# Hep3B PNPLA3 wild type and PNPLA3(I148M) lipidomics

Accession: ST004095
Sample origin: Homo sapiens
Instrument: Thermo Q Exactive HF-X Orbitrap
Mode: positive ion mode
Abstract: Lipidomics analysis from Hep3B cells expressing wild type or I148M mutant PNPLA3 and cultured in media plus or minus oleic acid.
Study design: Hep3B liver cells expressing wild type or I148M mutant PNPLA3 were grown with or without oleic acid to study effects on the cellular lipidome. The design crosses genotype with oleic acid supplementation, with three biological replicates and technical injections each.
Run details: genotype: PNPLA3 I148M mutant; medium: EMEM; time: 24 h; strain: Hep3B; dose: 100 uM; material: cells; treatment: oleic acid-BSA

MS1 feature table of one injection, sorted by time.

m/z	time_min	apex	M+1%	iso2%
641.5129	13.08	7.6e5	-	-
540.5341	13.09	1.2e6	-	-
737.5783	13.09	9.1e5	-	-
721.5464	13.09	8.9e5	-	-
793.0936	13.11	2.5e6	-	-
1582.1623	13.11	1.1e6	-	-
814.5555	13.11	8.6e5	-	-
653.5494	13.12	2.8e6	-	-
734.6228	13.12	2.4e6	-	-
760.6664	13.12	2.2e6	-	-
578.5219	13.12	1.8e6	-	-
1576.1432	13.12	1.7e6	105	-
777.5647	13.12	1.6e6	62	-
719.5762	13.12	8.1e5	-	-
667.5290	13.14	2.7e6	62	-
214.5065	13.14	1.7e6	-	-
866.5891	13.14	1.7e6	-	-
302.7939	13.14	7.3e5	-	-
740.5194	13.14	7.3e5	-	-
758.6270	13.14	7.1e5	-	-
684.5207	13.14	6.6e5	-	-
812.5423	13.15	3.1e6	59	-
825.5593	13.15	2.0e6	-	-
550.6280	13.15	1.5e6	-	-
828.5725	13.15	1.1e6	70	-
339.2889	13.17	3.9e6	30	-
689.5108	13.17	3.5e6	56	-
799.5437	13.17	1.4e6	-	-
537.5350	13.17	1.4e6	-	-
703.5742	13.17	1.4e6	59	-
385.2731	13.17	1.2e6	-	-
858.5965	13.17	8.8e5	-	-
735.6284	13.17	8.3e5	-	-
785.0855	13.17	6.9e5	-	-
1570.1731	13.17	6.2e5	-	-
1502.1232	13.17	5.3e5	-	-
733.6208	13.18	6.1e6	-	-
705.4844	13.18	2.6e6	53	-
832.5823	13.18	2.4e6	70	-
760.5032	13.18	1.9e6	-	-
214.5034	13.18	1.8e6	-	-
1449.0892	13.18	1.1e6	79	-
804.6199	13.18	8.9e5	70	-
867.5929	13.18	7.0e5	-	-
311.2364	13.18	5.7e5	-	-
834.5975	13.20	5.0e6	-	-
783.6363	13.20	6.3e5	-	-
1475.1030	13.21	2.1e6	93	58
786.7101	13.21	1.6e6	50	-
870.5519	13.21	7.6e5	-	-
751.5943	13.21	6.5e5	-	-
683.6564	13.21	6.3e5	-	-
775.5613	13.21	6.0e5	-	-
786.4183	13.21	5.5e5	-	-
1506.1394	13.22	8.4e5	-	-
828.5070	13.22	5.8e5	-	-
804.5743	13.24	4.6e6	57	-
830.6374	13.24	2.0e6	-	-
1335.8498	13.24	1.2e6	68	-
850.5652	13.24	6.0e5	-	-
302.7892	13.24	5.7e5	-	-
1489.1026	13.25	2.0e6	50	-
752.5586	13.25	2.0e6	37	-
794.6049	13.25	1.4e6	-	-
1533.1573	13.25	9.0e5	-	-
786.4408	13.25	7.3e5	-	-
1357.8325	13.25	6.1e5	-	-
766.5353	13.27	5.2e6	49	-
566.5503	13.27	1.3e6	-	-
810.6517	13.27	1.2e6	-	-
282.2791	13.27	1.1e6	-	-
1552.1311	13.27	1.0e6	-	-
792.6059	13.27	6.7e5	-	-
782.6039	13.27	6.6e5	-	-
1527.1155	13.27	5.7e5	-	-
788.5209	13.29	9.0e5	-	-
1518.1453	13.29	7.9e5	117	-
1148.7666	13.30	1.0e6	85	-
809.6492	13.31	2.4e6	-	-
793.0847	13.31	1.8e6	-	-
1553.1320	13.31	8.1e5	-	-
798.0922	13.31	7.1e5	-	-
738.6484	13.31	5.8e5	-	-
824.5559	13.33	3.6e6	-	-
660.5558	13.33	1.6e6	-	-
876.5691	13.33	8.3e5	-	-
809.0835	13.33	6.3e5	-	-
843.5946	13.33	5.5e5	-	-
760.6475	13.34	1.5e6	-	-
826.5583	13.34	1.3e6	39	-
831.6401	13.34	1.2e6	-	-
658.5955	13.34	6.6e5	-	-
802.5754	13.34	5.9e5	-	-
601.4713	13.34	5.4e5	-	-
796.0759	13.36	5.0e5	-	-
631.5655	13.37	6.0e6	44	13
908.6214	13.37	5.3e6	59	18
835.6017	13.37	2.4e6	-	-
891.5955	13.37	2.0e6	59	-
840.5762	13.37	1.0e6	64	-
214.5015	13.37	9.7e5	-	-
913.5775	13.37	6.3e5	-	-
756.5530	13.39	6.7e6	42	-
759.6366	13.39	2.1e6	-	-
659.5130	13.39	6.7e5	-	-
787.0051	13.39	5.8e5	-	-
798.5411	13.40	2.0e6	-	-
835.6676	13.40	5.4e5	-	-
944.5574	13.42	7.9e5	58	-
771.6357	13.43	1.1e6	-	-
1123.7810	13.43	5.8e5	66	-
745.6210	13.45	7.2e6	44	-
1106.7548	13.45	3.1e6	60	26
760.6478	13.45	1.2e6	-	-
737.5880	13.45	1.1e6	-	-
786.7102	13.45	8.9e5	-	-
829.6783	13.45	7.6e5	-	-
725.6875	13.45	5.8e5	-	-
818.6060	13.46	4.0e6	61	-
1005.8557	13.46	1.2e6	69	-
1027.9120	13.46	9.5e5	89	-
746.6605	13.46	8.3e5	-	-
741.5418	13.46	8.3e5	66	-
1128.7374	13.46	7.8e5	-	-
1001.9045	13.46	7.3e5	-	-
708.6087	13.46	6.8e5	-	-
468.3891	13.46	6.3e5	-	-
408.3679	13.46	5.1e5	-	-
563.4640	13.48	1.4e6	32	-
799.5999	13.48	9.8e5	-	-
888.6470	13.48	5.4e5	-	-
558.5093	13.48	5.3e5	-	-
538.5386	13.48	5.3e5	-	-
806.5684	13.49	2.7e6	48	-
1129.9552	13.49	1.4e6	75	52
1375.0735	13.49	1.3e6	77	-
1349.0581	13.49	8.5e5	95	-
1309.8333	13.49	8.2e5	115	-
688.5205	13.49	8.0e5	-	-
1326.8606	13.49	6.3e5	-	-
848.6173	13.49	6.2e5	61	-
579.4381	13.49	6.0e5	-	-
549.4873	13.50	2.0e6	47	-
285.2421	13.50	1.9e6	22	-
668.6168	13.50	1.1e6	-	-
747.6280	13.50	7.8e5	-	-
352.2455	13.50	6.0e5	-	-
584.5244	13.52	5.5e6	41	10
605.4538	13.52	4.2e6	50	12
641.5017	13.52	5.6e5	-	-
208.0392	13.52	5.4e5	-	-
1155.9706	13.54	4.6e6	79	32
706.5380	13.54	1.6e6	38	-
1097.7673	13.54	8.6e5	74	-
788.5416	13.54	5.6e5	-	-
1080.7398	13.55	4.9e6	55	20
1205.9861	13.55	1.1e6	76	-
850.6314	13.55	1.1e6	-	-
1102.7212	13.55	8.8e5	67	-
846.5993	13.55	6.9e5	-	-
688.5499	13.55	6.8e5	63	-
639.4954	13.57	6.1e6	45	-
655.4691	13.57	2.1e6	50	21
1232.0011	13.57	2.0e6	84	45
687.6307	13.57	1.2e6	-	-
740.5562	13.57	6.4e5	-	-
820.5836	13.58	6.5e6	55	-
634.5400	13.58	5.4e6	60	12
862.6308	13.58	3.5e6	-	-
680.4797	13.58	1.2e6	-	-
676.5266	13.58	1.1e6	44	-
1425.0872	13.58	5.9e5	-	-
1534.1752	13.58	5.4e5	70	-
684.4895	13.58	5.1e5	-	-
313.2734	13.60	2.0e6	-	-
780.5503	13.60	1.3e6	59	-
1282.0186	13.60	5.5e5	120	-
1560.1942	13.60	5.3e5	-	-
1308.0344	13.61	1.3e6	100	41
1439.1033	13.61	9.9e5	94	-
655.5650	13.61	8.6e5	-	-
1451.1053	13.61	7.0e5	-	-
287.2366	13.61	6.9e5	-	-
527.4343	13.61	6.4e5	-	-
800.5708	13.61	5.7e5	-	-
643.5290	13.63	5.7e6	49	10
524.5398	13.63	5.6e6	36	8
1258.0179	13.63	2.9e6	74	39
797.6528	13.63	2.7e6	54	-
361.2732	13.63	2.2e6	-	-
1528.1302	13.63	1.3e6	81	-
644.4935	13.63	1.1e6	-	-
625.5191	13.63	7.8e5	-	-
546.5215	13.63	7.2e5	-	-
818.5667	13.63	6.5e5	-	-
851.6335	13.63	6.4e5	-	-
803.6631	13.63	5.4e5	-	-
754.5349	13.64	2.6e6	44	-
617.5497	13.64	1.7e6	52	-
1556.1610	13.64	1.1e6	83	73
1518.1454	13.64	9.4e5	109	-
1492.1273	13.64	8.2e5	-	-
723.5104	13.64	7.7e5	-	-
653.5498	13.64	6.6e5	-	-
801.5745	13.64	5.3e5	-	-
591.5343	13.66	5.5e6	48	9
792.5507	13.66	5.3e6	53	-
840.6374	13.66	4.2e6	24	-
1502.1151	13.66	1.9e6	89	75
1389.0899	13.66	1.1e6	-	-
1506.1444	13.66	1.0e6	71	-
672.5252	13.66	9.9e5	-	-
1532.1594	13.66	7.3e5	91	-
1582.1760	13.66	6.2e5	-	-
1415.1010	13.66	5.8e5	63	-
1150.8004	13.66	5.2e5	-	-
1132.7714	13.67	4.1e6	66	36
1540.1319	13.67	2.3e6	87	50
860.6137	13.67	1.5e6	-	-
214.5028	13.67	1.1e6	-	-
1564.1316	13.67	8.3e5	106	93
1570.1754	13.67	8.0e5	100	-
1154.7530	13.67	5.7e5	84	-
767.5749	13.67	5.4e5	-	-
1544.1631	13.68	2.0e6	91	82
1402.0927	13.68	8.0e5	-	-
776.8590	13.68	7.1e5	-	-
764.3553	13.68	7.0e5	-	-
781.9560	13.68	5.4e5	-	-
770.6029	13.70	3.8e6	-	-
774.6668	13.70	1.3e6	-	-
1156.9745	13.70	1.1e6	-	-
1583.1781	13.70	8.1e5	-	-
1149.7967	13.70	8.1e5	-	-
1181.9858	13.72	3.7e6	82	38
707.5007	13.72	3.1e6	57	17
669.5450	13.72	2.4e6	46	-
605.4539	13.72	1.7e6	-	-
1363.0748	13.72	8.1e5	129	-
818.6404	13.72	5.6e5	-	-
314.2771	13.72	5.0e5	-	-
728.5586	13.73	6.9e6	44	13
1284.0334	13.73	1.1e6	82	38
861.6173	13.73	1.1e6	-	-
387.2890	13.73	1.1e6	-	-
780.9415	13.73	1.0e6	-	-
768.3347	13.73	9.9e5	-	-
571.4605	13.73	8.1e5	-	-
775.6865	13.73	7.6e5	-	-
591.4876	13.73	5.7e5	-	-
663.4530	13.75	2.5e6	47	16
1390.0929	13.75	1.2e6	-	-
584.4725	13.75	1.2e6	-	-
766.5717	13.75	1.0e6	-	-
594.5174	13.75	7.5e5	-	-
831.5951	13.75	5.3e5	-	-
1203.0472	13.76	1.9e6	77	27
1401.0887	13.76	7.0e5	-	-
712.5874	13.77	2.5e6	34	-
1223.9770	13.77	1.1e6	107	59
593.5135	13.77	1.0e6	-	-
786.6858	13.77	7.0e5	-	-
677.4660	13.77	6.8e5	-	-
713.6552	13.77	5.9e5	-	-
867.6570	13.79	6.1e5	-	-
830.5918	13.80	9.2e5	-	-
717.5431	13.80	8.0e5	-	-
1001.9053	13.80	6.4e5	-	-
538.5384	13.80	6.3e5	-	-
1323.8500	13.80	5.3e5	92	-
512.4155	13.82	9.8e5	-	-
844.5819	13.82	5.0e5	57	-
683.6081	13.83	2.3e6	-	-
774.5343	13.83	1.4e6	-	-
771.6376	13.83	1.0e6	-	-
774.5499	13.83	6.0e5	46	-
847.6895	13.83	5.8e5	55	-
970.7187	13.85	7.3e5	58	-
842.5916	13.87	1.1e6	41	-
886.6288	13.87	9.4e5	65	-
641.5479	13.87	7.6e5	-	-
1106.7555	13.88	2.8e6	76	29
550.5556	13.88	2.0e6	55	-
657.5926	13.88	1.4e6	-	-
1128.7369	13.88	7.5e5	64	-
588.5322	13.89	7.2e6	41	9
820.6213	13.89	4.0e6	52	-
824.6130	13.89	3.6e6	47	-
610.5859	13.89	1.8e6	47	-
1181.0384	13.89	1.7e6	90	26
1005.8559	13.89	1.3e6	-	-
604.5059	13.89	1.0e6	35	-
1123.7811	13.89	7.1e5	86	-
778.5749	13.91	2.6e6	46	14
530.5290	13.91	6.8e5	45	-
338.3414	13.91	5.8e5	-	-
868.6065	13.92	9.9e5	52	-
1234.0176	13.94	2.2e6	87	41
1207.0551	13.94	1.5e6	84	25
718.6454	13.96	1.3e6	-	-
313.3210	13.96	8.7e5	-	-
337.2734	13.97	5.1e6	21	-
339.2891	13.97	4.9e6	26	-
1260.0338	13.97	4.6e6	85	39
601.5187	13.97	3.9e6	46	-
619.5294	13.97	1.9e6	45	-
826.6303	13.97	1.7e6	-	-
666.6582	13.97	1.1e6	-	-
722.5954	13.97	9.8e5	-	-
452.3943	13.97	6.6e5	-	-
663.5665	13.99	9.2e5	55	-
438.3786	13.99	7.9e5	-	-
703.6256	14.00	2.9e6	23	-
274.2738	14.00	2.2e6	19	-
683.6563	14.00	8.1e5	-	-
684.6109	14.02	1.0e6	-	-
686.6266	14.03	4.1e6	-	-
721.5927	14.03	3.8e6	-	-
665.6547	14.03	2.0e6	-	-
707.6052	14.03	1.7e6	-	-
1011.9054	14.03	1.1e6	67	32
745.6551	14.05	3.6e6	41	12
729.6607	14.05	1.8e6	49	-
1006.8601	14.05	9.3e5	-	-
822.5983	14.06	5.3e6	52	-
723.6014	14.06	3.3e6	51	13
271.1514	14.06	8.2e5	-	-
682.6532	14.08	3.1e6	-	-
666.6011	14.08	1.2e6	-	-
1027.9121	14.08	1.2e6	78	-
717.6128	14.08	7.2e5	-	-
384.3257	14.08	5.3e5	-	-
742.5719	14.08	5.0e5	-	-
665.5114	14.09	1.1e6	-	-
290.2687	14.09	5.2e5	-	-
641.5971	14.11	1.0e6	48	20
658.6242	14.11	8.5e5	48	-
725.6870	14.11	5.6e5	-	-
818.5657	14.13	3.1e6	49	11
773.6244	14.13	1.8e6	-	-
655.5653	14.13	1.7e6	53	-
640.5628	14.13	6.6e5	50	-
700.6064	14.13	6.6e5	-	-
352.2455	14.13	6.5e5	-	-
600.5714	14.13	5.6e5	-	-
846.5998	14.14	4.9e6	59	-
860.6141	14.14	1.0e6	54	-
618.5813	14.14	5.6e5	53	-
712.5870	14.16	4.6e6	44	14
686.5726	14.16	3.7e6	47	11
717.5418	14.16	3.0e6	49	17
707.4993	14.16	1.6e6	57	-
716.5526	14.16	7.2e5	-	-
1566.1454	14.16	5.9e5	114	65
792.5506	14.17	3.4e6	40	-
691.5268	14.17	3.1e6	56	12
768.5877	14.17	1.5e6	58	-
733.5162	14.17	1.5e6	54	-
827.6328	14.17	8.4e5	-	-
910.6350	14.17	7.9e5	56	-
719.6493	14.17	6.1e5	36	-
633.5810	14.17	6.1e5	43	-
703.6543	14.17	6.0e5	-	-
1370.8881	14.17	6.0e5	68	40
814.5316	14.17	5.5e5	-	-
739.6027	14.17	5.3e5	-	-
629.5499	14.18	2.8e6	46	-
888.6464	14.18	2.2e6	63	-
1353.8622	14.18	1.0e6	93	41
758.6052	14.18	9.5e5	-	-
866.2017	14.18	7.1e5	81	-
1120.7709	14.20	1.7e6	69	-
699.6030	14.20	1.2e6	-	-
614.5477	14.23	1.5e6	-	-
708.6088	14.23	8.2e5	-	-
890.6621	14.25	3.1e6	53	-
807.6345	14.25	2.9e6	49	16
592.5658	14.25	1.7e6	49	-
574.5552	14.25	1.7e6	47	-
1152.7988	14.25	8.4e5	66	-
739.5728	14.25	5.3e5	-	-
796.6205	14.26	6.3e6	52	13
636.5557	14.26	3.1e6	45	-
848.6145	14.26	2.4e6	56	-
823.6409	14.26	1.2e6	-	-
946.5715	14.26	8.8e5	-	-
1558.1767	14.26	7.0e5	90	-
781.6197	14.28	3.6e6	-	-
862.6297	14.28	1.2e6	-	-
660.5561	14.28	1.2e6	39	-
1429.1204	14.28	6.3e5	-	-
605.5835	14.29	4.4e6	40	-
610.5397	14.29	4.3e6	47	-
826.5720	14.29	4.2e6	53	27
1398.1496	14.29	2.8e6	80	34
1198.0889	14.29	1.3e6	102	-
683.4996	14.29	1.3e6	-	-
878.5857	14.29	1.1e6	-	-
570.5467	14.31	1.7e6	42	-
299.2579	14.31	1.6e6	-	-
